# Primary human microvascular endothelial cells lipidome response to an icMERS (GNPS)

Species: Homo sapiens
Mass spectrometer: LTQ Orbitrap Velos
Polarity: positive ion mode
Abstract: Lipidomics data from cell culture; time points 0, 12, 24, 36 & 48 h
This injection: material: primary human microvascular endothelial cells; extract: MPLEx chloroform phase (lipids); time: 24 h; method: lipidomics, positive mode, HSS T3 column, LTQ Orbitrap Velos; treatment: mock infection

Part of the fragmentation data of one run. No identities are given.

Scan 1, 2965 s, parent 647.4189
peaks = {591.389: 999, 535.280: 271, 479.241: 160, 629.606: 61, 480.245: 41, 423.148: 39, 536.281: 28, 592.458: 23}

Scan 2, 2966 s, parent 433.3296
peaks = {289.112: 999, 275.077: 891, 141.163: 783, 127.102: 662, 415.459: 586, 85.120: 444, 149.038: 412, 307.186: 319, 293.175: 292, 345.048: 248, 377.434: 160, 343.119: 127, 375.448: 98, 344.097: 70}

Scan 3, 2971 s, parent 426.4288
peaks = {396.419: 999, 384.384: 566, 426.430: 456, 408.419: 209, 366.373: 137, 378.409: 112, 308.332: 82, 114.091: 65, 324.361: 63, 380.390: 38, 340.354: 25, 116.106: 23, 146.080: 23, 326.342: 22}

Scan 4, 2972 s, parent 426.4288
peaks = {409.409: 999, 408.462: 437, 384.405: 297, 366.427: 256, 391.456: 107, 397.405: 39, 368.428: 32, 390.439: 19, 146.099: 18, 244.308: 16, 269.286: 16, 398.387: 15, 355.838: 15, 385.331: 15}

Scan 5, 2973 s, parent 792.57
peaks = {607.644: 999, 606.671: 170, 605.651: 152, 184.027: 116, 651.682: 59, 774.611: 43, 775.768: 20, 612.714: 15, 733.529: 13, 227.185: 12, 694.661: 10}

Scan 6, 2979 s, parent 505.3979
peaks = {487.520: 999, 449.362: 397, 447.545: 178, 469.503: 147, 448.437: 121, 393.475: 97, 488.596: 93, 445.461: 77, 431.480: 77, 497.135: 76, 459.401: 38, 305.377: 36, 375.415: 33, 405.351: 33}

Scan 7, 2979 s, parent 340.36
peaks = {340.357: 999, 324.985: 27}

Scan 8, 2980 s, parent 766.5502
peaks = {184.073: 999, 625.518: 122, 185.077: 105, 605.377: 89, 647.420: 81, 549.310: 64, 474.372: 59, 623.389: 58, 661.436: 58, 121.100: 50, 95.086: 49, 117.070: 48, 341.301: 47, 109.101: 44}

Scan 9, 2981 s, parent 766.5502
peaks = {625.503: 999, 679.404: 696, 749.495: 439, 748.577: 232, 581.572: 220, 375.225: 148, 184.133: 131, 707.593: 64, 647.563: 58, 498.265: 58, 668.557: 55, 543.459: 53, 392.292: 49, 341.399: 42}

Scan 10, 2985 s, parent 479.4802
peaks = {461.408: 999, 151.163: 740, 423.200: 727, 193.146: 551, 123.114: 542, 443.486: 508, 109.089: 475, 125.104: 449, 137.078: 373, 165.139: 370, 111.106: 365, 179.156: 322, 139.120: 246, 191.151: 194}

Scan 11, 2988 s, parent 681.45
peaks = {551.318: 999, 607.380: 915, 550.315: 448, 663.443: 315, 495.256: 281, 513.265: 219, 494.252: 184, 606.377: 177, 497.271: 153, 512.263: 139, 569.329: 123, 496.269: 114, 553.334: 83, 549.311: 71}

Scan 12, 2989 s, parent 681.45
peaks = {663.507: 999, 625.458: 877, 624.563: 226, 569.387: 108, 609.453: 77, 607.452: 68, 568.264: 49, 608.564: 22, 553.417: 19, 664.481: 17, 661.598: 15, 606.497: 15, 623.437: 14}

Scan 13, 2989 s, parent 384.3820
peaks = {384.384: 999, 354.372: 162, 328.081: 86, 212.237: 50, 366.375: 25, 327.077: 19, 326.377: 10, 328.320: 9, 298.309: 5}

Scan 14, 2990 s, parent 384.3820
peaks = {328.258: 999, 366.396: 922, 310.382: 165, 327.275: 147, 367.354: 93, 254.304: 87, 324.354: 67, 329.274: 62, 156.168: 56, 113.064: 50}

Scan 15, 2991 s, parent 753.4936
peaks = {184.073: 999, 649.427: 256, 146.982: 222, 570.457: 207, 185.076: 112, 548.473: 97, 569.447: 79, 694.444: 52, 547.476: 46, 648.417: 30, 647.423: 25, 154.163: 23, 233.962: 23, 318.820: 22}

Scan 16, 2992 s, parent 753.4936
peaks = {694.510: 999, 693.476: 993, 707.541: 764, 184.048: 335, 570.499: 219, 735.796: 203, 569.407: 188, 706.581: 177, 649.460: 146, 695.512: 138, 680.528: 125, 705.528: 75, 647.567: 66, 612.601: 54}

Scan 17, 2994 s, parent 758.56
peaks = {184.060: 999, 185.083: 283, 186.075: 105, 339.975: 24, 740.754: 19, 699.455: 17, 741.608: 13, 281.031: 13, 617.669: 10}

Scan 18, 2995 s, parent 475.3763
peaks = {419.293: 999, 457.491: 430, 307.186: 417, 141.133: 311, 303.122: 282, 321.172: 280, 335.210: 280, 289.132: 260, 99.136: 245, 155.137: 238, 85.116: 154, 113.139: 137, 417.439: 103, 317.244: 101}

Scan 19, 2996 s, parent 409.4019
peaks = {109.101: 999, 123.116: 860, 97.101: 848, 95.085: 796, 111.117: 592, 353.093: 499, 366.409: 475, 137.132: 399, 121.101: 352, 149.132: 335, 99.080: 266, 111.080: 246, 151.148: 244, 125.132: 230}

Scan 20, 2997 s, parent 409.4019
peaks = {391.406: 999, 373.420: 127, 353.432: 102, 297.315: 91, 392.411: 83, 325.363: 71, 269.292: 70, 311.331: 69, 255.274: 66, 367.298: 65, 339.408: 63, 125.113: 61, 227.243: 51, 123.130: 50}

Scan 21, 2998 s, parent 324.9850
peaks = {307.284: 999, 267.212: 423, 306.337: 270, 269.229: 169, 279.069: 154, 185.091: 124, 280.238: 96, 308.139: 93, 283.175: 92, 165.182: 85, 253.197: 84, 137.181: 81, 199.238: 80, 293.271: 79}

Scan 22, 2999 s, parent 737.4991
peaks = {552.537: 999, 679.478: 738, 678.579: 350, 184.133: 326, 551.583: 234, 483.356: 108, 719.732: 105, 720.717: 80, 681.540: 80, 702.829: 73, 625.556: 66, 707.117: 62, 677.625: 54, 643.636: 50}

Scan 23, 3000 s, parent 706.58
peaks = {184.073: 999, 185.077: 167, 186.077: 123, 124.999: 23, 187.081: 17, 340.003: 10}

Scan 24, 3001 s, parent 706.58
peaks = {184.053: 999, 185.047: 307, 186.038: 212, 688.615: 113, 687.614: 42, 187.005: 23, 340.054: 16}

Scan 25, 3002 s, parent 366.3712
peaks = {254.231: 999, 268.258: 933, 296.278: 878, 240.243: 848, 310.288: 826, 282.270: 790, 348.330: 515, 226.133: 512, 198.255: 368, 324.384: 195, 184.156: 178, 170.214: 123, 123.086: 90, 125.130: 71}

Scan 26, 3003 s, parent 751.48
peaks = {705.493: 999, 647.469: 221, 184.042: 123, 704.427: 41, 733.605: 33, 610.627: 30, 185.055: 25, 663.478: 14, 393.345: 13, 566.631: 13, 390.354: 11}

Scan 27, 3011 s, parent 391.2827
peaks = {148.996: 999, 279.160: 895, 113.106: 310, 373.318: 212, 167.026: 204, 261.084: 156, 71.095: 132, 123.096: 32, 205.204: 29, 191.247: 22, 177.158: 21, 95.089: 20, 279.809: 20, 111.092: 20}

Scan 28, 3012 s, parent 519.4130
peaks = {501.561: 999, 463.497: 198, 483.540: 97, 502.526: 67, 500.960: 61, 179.199: 38, 123.104: 36, 475.431: 35, 379.403: 29, 473.533: 28, 393.423: 26, 355.374: 25, 407.502: 23, 265.308: 21}

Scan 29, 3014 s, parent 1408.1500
peaks = {704.673: 999, 703.679: 753, 887.745: 748, 886.730: 482, 705.673: 280, 888.752: 251, 718.663: 49, 717.645: 34, 685.595: 28, 686.747: 25, 807.782: 13, 367.172: 11, 719.729: 11}

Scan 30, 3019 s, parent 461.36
peaks = {289.083: 999, 303.142: 897, 141.113: 789, 155.126: 662, 99.112: 425, 307.195: 386, 85.109: 366, 321.141: 261, 148.998: 168, 113.128: 102, 443.473: 78, 195.043: 75, 302.106: 63, 287.192: 33}

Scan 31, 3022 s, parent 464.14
peaks = {343.015: 999, 361.026: 814, 351.322: 509, 431.085: 296, 149.045: 195, 341.015: 155, 342.022: 152, 342.056: 111, 188.822: 94, 122.927: 82, 456.261: 81, 104.125: 70}

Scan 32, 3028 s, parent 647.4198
peaks = {647.421: 999, 591.359: 467, 535.296: 334, 479.234: 64, 423.172: 9}

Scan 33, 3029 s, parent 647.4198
peaks = {591.455: 999, 535.380: 113, 479.326: 29, 592.125: 26}

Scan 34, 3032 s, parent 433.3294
peaks = {275.124: 999, 289.163: 960, 141.126: 760, 415.449: 735, 127.130: 705, 85.119: 478, 345.058: 388, 149.081: 335, 293.173: 317, 307.315: 296, 99.129: 240, 343.065: 166, 377.414: 149, 344.118: 123}

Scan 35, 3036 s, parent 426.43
peaks = {408.419: 999, 426.429: 731, 396.419: 575, 384.383: 519, 146.080: 69, 116.070: 52, 378.407: 48, 356.384: 32, 107.098: 21, 355.383: 21, 380.370: 20, 266.279: 20, 406.198: 20, 395.239: 18}

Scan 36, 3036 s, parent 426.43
peaks = {409.429: 999, 408.474: 783, 384.435: 293, 380.231: 63, 398.440: 43, 378.343: 32, 146.171: 26, 370.366: 25, 272.339: 22, 410.231: 22, 356.362: 16, 283.288: 15, 394.458: 13, 324.337: 11}

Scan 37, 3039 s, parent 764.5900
peaks = {579.561: 999, 706.572: 656, 623.509: 532, 184.018: 228, 578.676: 85, 577.524: 49, 746.438: 34, 747.681: 15, 704.642: 15, 526.367: 10}

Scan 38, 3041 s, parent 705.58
peaks = {184.073: 999, 185.076: 265, 186.077: 119, 124.999: 20}

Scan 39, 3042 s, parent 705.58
peaks = {184.059: 999, 185.086: 276, 687.624: 146, 186.051: 118, 686.766: 14}

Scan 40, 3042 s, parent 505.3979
peaks = {123.116: 999, 95.085: 693, 109.101: 647, 111.117: 496, 436.156: 474, 214.269: 398, 172.807: 344, 252.844: 335, 103.861: 328}

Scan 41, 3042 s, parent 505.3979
peaks = {487.521: 999, 488.547: 417, 447.542: 148, 445.457: 124, 449.511: 110, 270.311: 75, 431.466: 69, 497.097: 62, 477.664: 50, 393.452: 49, 459.471: 46, 432.526: 40, 291.363: 39, 197.221: 37}

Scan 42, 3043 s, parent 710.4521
peaks = {184.073: 999, 186.077: 467, 185.076: 420, 187.081: 105, 188.081: 18, 582.571: 14, 325.276: 13, 311.936: 13, 118.119: 12, 321.081: 12, 186.168: 12, 122.132: 12, 457.315: 11, 578.162: 11}

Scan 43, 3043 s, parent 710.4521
peaks = {647.423: 999, 184.029: 267, 185.068: 107, 186.039: 84, 654.278: 29, 187.006: 25, 692.788: 23, 693.583: 12}

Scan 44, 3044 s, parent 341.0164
peaks = {325.025: 999, 326.027: 377, 323.361: 177, 267.303: 97, 322.359: 71, 95.085: 63, 111.142: 62, 283.183: 59, 109.146: 55, 299.239: 51, 281.352: 50, 327.084: 38, 165.203: 32}

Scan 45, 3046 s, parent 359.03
peaks = {149.131: 999, 191.179: 963, 251.044: 852, 302.183: 694, 163.148: 654, 265.025: 597, 91.054: 559, 135.117: 538, 216.967: 521, 340.692: 510, 211.179: 480, 250.044: 462, 259.256: 444, 148.876: 435}

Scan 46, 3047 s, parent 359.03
peaks = {191.223: 999, 177.152: 781, 342.343: 576, 145.128: 478, 277.265: 457, 205.244: 406, 233.134: 363, 81.112: 333, 135.169: 249, 201.258: 232, 271.244: 225, 273.187: 219, 317.389: 216, 123.165: 211}

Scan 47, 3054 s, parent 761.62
peaks = {184.091: 999, 576.545: 694, 703.581: 391, 743.743: 295, 744.671: 179, 185.048: 123, 620.513: 74, 577.551: 73, 575.586: 66, 483.318: 64, 718.311: 63, 443.320: 57, 726.627: 56, 664.663: 55}

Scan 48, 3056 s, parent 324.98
peaks = {309.962: 999}

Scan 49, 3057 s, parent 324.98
peaks = {307.251: 999, 280.182: 218, 267.278: 206, 269.224: 197, 289.269: 185, 308.299: 139, 265.239: 111, 123.152: 88, 213.235: 88, 279.239: 87, 95.116: 86, 211.212: 66, 233.220: 64, 241.249: 64}

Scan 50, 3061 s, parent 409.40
peaks = {391.403: 999, 373.377: 115, 325.376: 90, 297.254: 79, 269.300: 75, 283.257: 69, 353.382: 63, 267.248: 54, 227.214: 47, 339.391: 47, 255.315: 45, 241.283: 39, 377.465: 35, 95.101: 32}

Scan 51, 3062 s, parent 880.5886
peaks = {862.802: 999, 184.100: 479, 821.682: 418, 846.739: 313, 695.725: 272, 312.241: 223, 872.226: 200, 845.269: 177, 309.303: 176, 848.656: 163, 863.655: 153, 868.962: 136, 507.477: 132, 850.647: 127}

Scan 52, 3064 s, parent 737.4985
peaks = {679.459: 999, 552.605: 625, 184.072: 200, 639.518: 98, 551.520: 83, 719.656: 78, 681.558: 74, 720.758: 61, 663.459: 43, 707.227: 35, 718.833: 33, 702.761: 32, 645.599: 31, 610.439: 26}

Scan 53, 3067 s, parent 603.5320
peaks = {603.532: 999, 265.252: 356, 95.085: 341, 135.116: 286, 109.101: 278, 121.101: 275, 97.101: 216, 247.241: 153, 149.132: 146, 111.116: 132, 123.117: 128, 107.085: 74, 151.148: 67, 93.069: 66}

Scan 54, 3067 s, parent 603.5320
peaks = {265.272: 999, 585.627: 367, 247.275: 193, 321.289: 187, 529.601: 146, 547.573: 119, 341.347: 85, 545.559: 76, 149.154: 71, 266.286: 63, 339.308: 50, 163.195: 46, 477.319: 42, 567.710: 42}

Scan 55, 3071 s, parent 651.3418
peaks = {634.329: 999, 295.261: 831, 321.949: 426, 595.410: 286, 633.660: 257, 277.242: 116, 594.454: 75, 632.677: 67, 341.308: 44, 371.031: 29, 295.868: 24, 151.176: 21, 593.604: 19, 309.310: 19}

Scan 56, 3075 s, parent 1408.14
peaks = {704.616: 999, 703.610: 801, 887.695: 729, 886.668: 488, 705.591: 238, 888.669: 230, 717.529: 37, 718.620: 31, 686.711: 31, 685.678: 25, 367.193: 15, 719.682: 14, 807.810: 11}

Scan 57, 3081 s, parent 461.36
peaks = {445.060: 999, 289.214: 248, 155.202: 214, 141.145: 196, 303.154: 186, 307.250: 118, 443.437: 80, 321.227: 69, 149.170: 62, 195.193: 60, 446.417: 20, 177.119: 13, 425.504: 11, 221.214: 10}

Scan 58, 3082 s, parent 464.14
peaks = {343.014: 999, 361.025: 920, 431.085: 293, 341.018: 247, 149.044: 244, 359.029: 148, 342.021: 114, 151.041: 103, 360.028: 90, 147.065: 85, 390.845: 67, 140.123: 64, 421.512: 60, 200.222: 59}

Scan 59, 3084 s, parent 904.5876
peaks = {887.767: 999, 627.605: 846, 845.445: 723, 886.863: 629, 611.610: 295, 309.376: 276, 287.099: 242, 688.143: 219, 856.279: 216, 846.793: 201, 284.346: 188, 886.016: 184, 354.343: 179, 537.445: 159}

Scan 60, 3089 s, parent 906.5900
peaks = {888.819: 999, 848.801: 653, 889.740: 521, 309.379: 400, 830.652: 382, 697.583: 222, 613.636: 220, 507.477: 171, 720.789: 166, 846.936: 160, 782.873: 159, 349.241: 156, 861.120: 148, 811.853: 147}
